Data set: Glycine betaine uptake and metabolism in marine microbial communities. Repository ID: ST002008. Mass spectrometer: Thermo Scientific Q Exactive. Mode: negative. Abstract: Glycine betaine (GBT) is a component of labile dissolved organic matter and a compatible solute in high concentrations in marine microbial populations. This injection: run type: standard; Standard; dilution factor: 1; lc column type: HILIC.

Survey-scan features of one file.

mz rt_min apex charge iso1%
252.884 7.51 1.3e5 - -
220.767 7.51 1.0e5 - -
117.928 7.53 1.3e5 - -
61.008 7.54 1.7e5 - -
63.999 7.54 1.6e5 - -
163.896 7.54 1.2e5 - -
239.140 7.54 9.6e4 - -
61.027 7.57 3.5e5 - -
262.728 7.57 1.4e5 - -
88.003 7.57 1.1e5 - -
259.732 7.59 2.8e5 - -
90.970 7.59 2.5e5 - -
255.736 7.59 1.0e5 - -
258.733 7.61 2.8e5 - -
213.073 7.61 1.5e5 - -
178.815 7.61 1.4e5 - -
87.019 7.61 1.3e5 - -
61.002 7.62 9.0e5 - -
260.731 7.62 2.5e5 - -
129.091 7.62 1.5e5 - -
257.734 7.64 3.6e5 - -
261.729 7.64 1.5e5 - -
215.781 7.67 2.7e5 - -
123.055 7.67 2.3e5 - -
216.780 7.67 2.2e5 - -
212.785 7.67 1.8e5 - -
346.872 7.68 3.4e5 - -
214.783 7.68 2.7e5 - -
125.899 7.68 1.9e5 - -
136.877 7.68 1.6e5 - -
132.056 7.70 6.3e5 - -
82.040 7.70 5.0e5 - -
213.784 7.70 3.7e5 - -
82.029 7.70 3.6e5 - -
92.024 7.70 3.3e5 - -
120.056 7.70 3.2e5 - -
131.035 7.70 2.7e5 - -
105.045 7.70 2.6e5 - -
124.051 7.70 2.2e5 - -
60.979 7.70 2.0e5 - -
211.786 7.70 1.9e5 - -
254.882 7.70 1.3e5 - -
61.005 7.71 2.3e5 - -
89.023 7.71 1.4e5 - -
123.901 7.73 3.6e5 - -
348.870 7.73 2.1e5 - -
138.874 7.73 2.1e5 - -
74.993 7.73 2.0e5 - -
283.130 7.74 4.5e5 - -
114.935 7.76 3.4e5 - -
61.027 7.80 2.5e5 - -
227.202 7.80 1.2e5 - -
311.169 7.82 1.2e5 - -
171.831 7.83 4.6e5 - -
61.037 7.83 1.2e5 - -
208.061 7.85 2.4e5 - -
180.052 7.85 9.3e4 - -
100.039 7.85 7.9e4 - -
174.828 7.87 2.0e5 - -
153.868 7.87 8.2e4 - -
122.084 7.88 2.2e5 - -
215.129 7.88 1.8e5 - -
173.828 7.88 1.6e5 - -
136.051 7.88 1.0e5 - -
167.836 7.90 8.4e5 - -
170.833 7.90 8.3e5 - -
237.124 7.94 6.0e5 - -
164.035 7.94 4.8e5 - -
132.899 7.94 2.3e5 - -
273.102 7.94 1.4e5 - -
139.016 7.94 1.2e5 - -
329.153 7.94 1.0e5 - -
115.039 7.94 7.8e4 - -
165.019 7.96 3.3e5 - -
137.891 7.96 1.4e5 - -
194.905 7.96 1.0e5 - -
172.829 7.97 5.1e5 - -
184.085 7.97 2.7e5 - -
74.961 7.97 1.2e5 - -
92.049 7.97 1.1e5 - -
176.825 7.97 8.5e4 - -
150.886 7.97 8.0e4 - -
239.113 7.97 6.6e4 - -
168.835 7.99 5.6e5 - -
60.869 7.99 5.5e5 - -
158.061 7.99 2.9e5 - -
227.860 7.99 1.5e5 - -
213.073 7.99 1.3e5 - -
120.044 7.99 1.0e5 - -
101.023 7.99 9.1e4 - -
130.956 7.99 8.4e4 - -
267.074 8.00 1.6e5 - -
102.055 8.00 1.3e5 - -
114.019 8.02 1.3e5 - -
160.058 8.02 1.2e5 - -
242.104 8.02 9.9e4 - -
87.019 8.02 7.5e4 - -
60.983 8.03 7.7e5 - -
303.050 8.03 9.6e4 - -
130.995 8.03 8.0e4 - -
134.864 8.05 7.3e5 - -
135.894 8.05 4.2e5 - -
61.010 8.05 1.1e5 - -
63.999 8.05 1.1e5 - -
120.056 8.06 4.6e5 - -
131.035 8.06 4.5e5 - -
171.067 8.06 4.4e5 - -
157.051 8.06 3.8e5 - -
130.040 8.06 3.7e5 - -
107.043 8.06 3.1e5 - -
159.067 8.06 3.1e5 - -
188.092 8.06 2.8e5 - -
148.051 8.06 2.6e5 - -
105.045 8.06 2.3e5 - -
150.066 8.06 1.9e5 - -
107.024 8.06 1.9e5 - -
146.071 8.06 1.9e5 - -
144.056 8.06 1.7e5 - -
123.055 8.06 1.5e5 - -
198.078 8.06 1.5e5 - -
93.008 8.06 1.3e5 - -
182.861 8.06 1.3e5 - -
96.056 8.06 1.1e5 - -
137.035 8.06 9.8e4 - -
239.107 8.06 9.1e4 - -
208.934 8.08 5.7e5 - -
95.024 8.08 1.7e5 - -
177.859 8.08 1.5e5 - -
128.998 8.08 1.2e5 - -
72.992 8.08 9.1e4 - -
210.931 8.10 2.3e5 - -
286.912 8.10 1.5e5 - -
152.001 8.10 1.2e5 - -
159.905 8.10 9.2e4 - -
109.040 8.11 5.6e5 - -
145.051 8.11 5.5e5 - -
65.013 8.11 4.1e5 - -
121.051 8.11 4.0e5 - -
91.029 8.11 4.0e5 - -
92.024 8.11 4.0e5 - -
163.062 8.11 3.7e5 - -
136.051 8.11 3.7e5 - -
134.035 8.11 3.4e5 - -
133.051 8.11 3.0e5 - -
186.078 8.11 2.6e5 - -
175.062 8.11 2.2e5 - -
122.035 8.11 2.1e5 - -
110.035 8.11 2.1e5 - -
68.013 8.11 2.0e5 - -
65.997 8.11 1.5e5 - -
81.045 8.11 1.5e5 - -
173.082 8.11 1.4e5 - -
111.019 8.11 1.4e5 - -
111.055 8.11 1.4e5 - -
161.045 8.11 8.2e4 - -
118.040 8.13 2.7e5 - -
180.859 8.13 2.1e5 - -
131.889 8.13 1.8e5 - -
169.097 8.13 1.5e5 - -
178.858 8.13 1.5e5 - -
268.801 8.13 9.3e4 - -
270.798 8.13 5.4e4 - -
155.910 8.14 3.9e5 - -
157.907 8.14 3.3e5 - -
288.909 8.14 8.7e4 - -
74.023 8.14 8.6e4 - -
312.909 8.14 8.6e4 - -
60.979 8.16 1.3e5 - -
173.828 8.16 1.1e5 - -
176.858 8.16 9.5e4 - -
348.870 8.16 9.3e4 - -
151.025 8.17 2.4e5 - -
214.081 8.17 1.4e5 - -
152.883 8.17 1.2e5 - -
150.886 8.17 9.9e4 - -
133.886 8.17 8.7e4 - -
210.842 8.17 5.6e4 - -
156.997 8.21 9.6e4 - -
115.039 8.21 9.5e4 - -
193.050 8.21 8.1e4 - -
131.889 8.24 2.3e5 - -
232.925 8.24 9.0e4 - -
107.035 8.27 5.3e5 - -
125.035 8.27 9.4e4 - -
137.940 8.27 8.0e4 - -
182.861 8.28 1.1e5 - -
100.003 8.28 7.6e4 - -
239.113 8.28 6.3e4 - -
136.862 8.30 2.8e5 - -
179.860 8.31 8.7e4 - -
131.998 8.31 5.3e4 - -
146.024 8.31 4.9e4 - -
60.983 8.33 7.3e5 - -
246.057 8.36 4.2e5 - -
176.858 8.36 1.1e5 - -
325.184 8.36 7.5e4 - -
196.064 8.39 1.3e5 - -
92.049 8.39 7.3e4 - -
98.973 8.39 6.0e4 - -
173.828 8.39 5.3e4 - -
61.001 8.41 4.8e5 - -
159.905 8.41 7.9e4 - -
227.855 8.42 1.0e5 - -
99.019 8.42 7.2e4 - -
125.898 8.42 5.7e4 - -
61.016 8.44 7.1e5 - -
193.050 8.44 7.3e4 - -
100.039 8.44 5.9e4 - -
100.003 8.44 5.5e4 - -
174.860 8.46 1.1e5 - -
61.017 8.47 4.0e5 - -
61.001 8.49 6.0e5 - -
227.859 8.50 1.1e5 - -
72.992 8.50 7.7e4 - -
81.045 8.50 6.0e4 - -
157.012 8.50 5.7e4 - -
101.023 8.50 5.6e4 - -
94.924 8.53 9.0e5 - -
61.027 8.53 1.2e5 - -
201.113 8.53 9.9e4 - -
60.983 8.55 5.6e5 - -
68.013 8.55 1.0e5 - -
172.007 8.55 7.9e4 - -
198.078 8.58 7.6e4 - -
114.935 8.60 2.3e5 - -
348.870 8.60 9.2e4 - -
61.027 8.61 1.4e5 - -
125.899 8.61 5.2e4 - -
130.956 8.61 3.6e4 - -
137.035 8.63 5.9e4 - -
128.034 8.63 5.6e4 - -
179.860 8.64 6.1e4 - -
162.067 8.66 4.0e4 - -
60.983 8.67 5.1e5 - -
60.957 8.67 8.3e4 - -
96.921 8.69 2.3e5 - -
150.041 8.71 3.1e5 - -
90.009 8.71 7.1e4 - -
228.070 8.71 4.5e4 - -
60.967 8.72 6.6e5 - -
107.035 8.72 5.5e5 - -
132.056 8.72 4.6e5 - -
131.035 8.72 2.4e5 - -
130.040 8.72 2.0e5 - -
134.035 8.72 1.9e5 - -
157.051 8.72 1.7e5 - -
118.040 8.72 1.5e5 - -
82.029 8.72 1.3e5 - -
163.062 8.72 1.2e5 - -
65.997 8.72 1.1e5 - -
95.024 8.72 1.0e5 - -
175.062 8.72 1.0e5 - -
189.077 8.72 9.3e4 - -
122.035 8.72 9.3e4 - -
128.900 8.72 7.9e4 - -
74.023 8.72 7.4e4 - -
93.008 8.72 5.4e4 - -
96.056 8.72 5.3e4 - -
65.013 8.74 1.2e5 - -
96.976 8.74 8.6e4 - -
110.035 8.74 7.6e4 - -
72.008 8.74 5.9e4 - -
186.018 8.75 7.4e4 - -
96.008 8.75 6.0e4 - -
115.003 8.77 2.0e5 - -
248.054 8.78 1.5e5 - -
138.859 8.78 6.1e4 - -
60.983 8.80 4.6e5 - -
111.926 8.81 4.9e4 - -
130.956 8.81 4.2e4 - -
152.995 8.83 2.7e5 - -
222.970 8.83 4.1e4 - -
173.081 8.86 1.1e5 - -
318.911 8.86 4.2e4 - -
286.880 8.88 6.4e4 - -
108.901 8.88 4.9e4 - -
94.924 8.91 9.0e5 - -
217.108 8.91 7.5e4 - -
354.986 8.91 3.7e4 - -
96.976 8.92 9.2e4 - -
199.970 8.92 5.5e4 - -
84.989 8.92 4.9e4 - -
162.842 8.92 3.7e4 - -
61.002 8.94 1.5e5 - -
133.995 8.94 2.6e4 - -
108.019 8.95 4.7e4 - -
138.066 8.95 3.9e4 - -
60.870 8.97 1.9e5 - -
127.075 8.97 9.9e4 - -
356.983 8.97 5.9e4 - -
60.983 8.99 3.9e5 - -
412.148 8.99 5.5e4 - -
346.891 8.99 4.0e4 - -
171.066 9.00 3.4e5 1 11
145.051 9.00 3.4e5 - -
131.035 9.00 2.6e5 - -
157.051 9.00 2.5e5 - -
130.040 9.00 2.4e5 - -
118.040 9.00 1.9e5 - -
159.067 9.00 1.6e5 - -
175.062 9.00 1.5e5 - -
147.067 9.00 1.2e5 - -
198.078 9.00 1.0e5 - -
189.077 9.00 1.0e5 - -
90.009 9.00 1.0e5 - -
144.056 9.00 9.9e4 - -
172.062 9.00 8.2e4 - -
202.073 9.00 8.0e4 - -
173.046 9.00 7.6e4 - -
93.008 9.00 7.5e4 - -
289.070 9.00 6.1e4 - -
146.071 9.00 5.9e4 - -
119.024 9.00 4.0e4 - -
105.018 9.00 3.6e4 - -
148.051 9.02 1.4e5 - -
68.013 9.02 8.1e4 - -
299.986 9.02 5.3e4 - -
127.942 9.02 3.4e4 - -
99.925 9.03 5.0e4 - -
193.050 9.03 4.5e4 - -
305.977 9.03 3.4e4 - -
142.972 9.05 3.8e5 - -
195.976 9.05 3.5e5 - -
74.939 9.05 2.1e5 - -
125.945 9.05 1.1e5 - -
462.990 9.05 5.4e4 - -
128.034 9.05 3.7e4 - -
123.948 9.06 1.1e5 - -
464.987 9.06 7.0e4 - -
106.922 9.06 6.6e4 - -
328.484 9.06 5.0e4 - -
250.049 9.06 4.5e4 - -
355.985 9.06 3.9e4 - -
140.975 9.08 3.9e5 - -
87.971 9.08 2.9e5 - -
110.925 9.08 2.3e5 - -
89.968 9.08 2.2e5 - -
216.099 9.08 7.1e4 - -
93.044 9.08 6.9e4 - -
108.919 9.08 5.2e4 - -
187.097 9.09 3.2e5 - -
193.979 9.09 3.2e5 - -
197.973 9.09 2.2e5 - -
144.969 9.09 1.5e5 - -
301.983 9.09 1.1e5 - -
250.976 9.09 9.1e4 - -
303.980 9.09 8.1e4 - -
91.966 9.09 4.5e4 - -
331.480 9.09 4.0e4 - -
100.970 9.09 4.0e4 - -
130.956 9.09 3.4e4 - -
112.984 9.11 3.0e5 - -
60.870 9.11 1.9e5 - -
126.903 9.11 9.0e4 - -
149.045 9.11 4.5e4 - -
129.055 9.11 3.6e4 - -
112.922 9.13 2.1e5 - -
228.070 9.13 4.8e4 - -
82.029 9.14 1.1e5 - -
125.035 9.14 6.3e4 - -
137.035 9.14 3.3e4 - -
110.925 9.16 2.1e5 - -
61.003 9.16 1.1e5 - -
146.866 9.17 1.9e5 - -
144.869 9.19 2.0e5 - -
188.092 9.19 1.3e5 - -
169.008 9.19 6.6e4 - -
134.883 9.20 2.8e5 - -
208.934 9.22 5.2e5 - -
210.931 9.22 2.0e5 - -
74.961 9.22 1.2e5 - -
162.842 9.22 9.6e4 - -
168.836 9.23 6.1e5 - -
174.828 9.23 2.6e5 - -
293.176 9.23 1.4e5 - -
169.833 9.25 8.0e5 - -
172.829 9.25 6.0e5 - -
167.836 9.25 6.0e5 - -
171.831 9.25 3.8e5 - -
112.998 9.25 2.9e5 - -
348.870 9.25 1.9e5 - -
215.074 9.25 1.6e5 - -
60.869 9.27 5.4e5 - -
132.056 9.27 4.2e5 - -
114.935 9.27 2.3e5 - -
120.056 9.27 1.7e5 - -
148.051 9.27 1.3e5 - -
133.051 9.27 1.2e5 - -
61.026 9.28 2.7e5 - -
346.872 9.28 2.3e5 - -
88.003 9.28 1.6e5 - -
138.019 9.28 1.4e5 - -
128.034 9.28 7.4e4 - -
255.233 9.30 6.4e5 - -
123.901 9.30 3.4e5 - -
95.979 9.30 2.1e5 - -
114.935 9.31 2.9e5 - -
257.939 9.31 2.4e5 - -
60.978 9.31 1.8e5 - -
74.023 9.31 1.5e5 - -
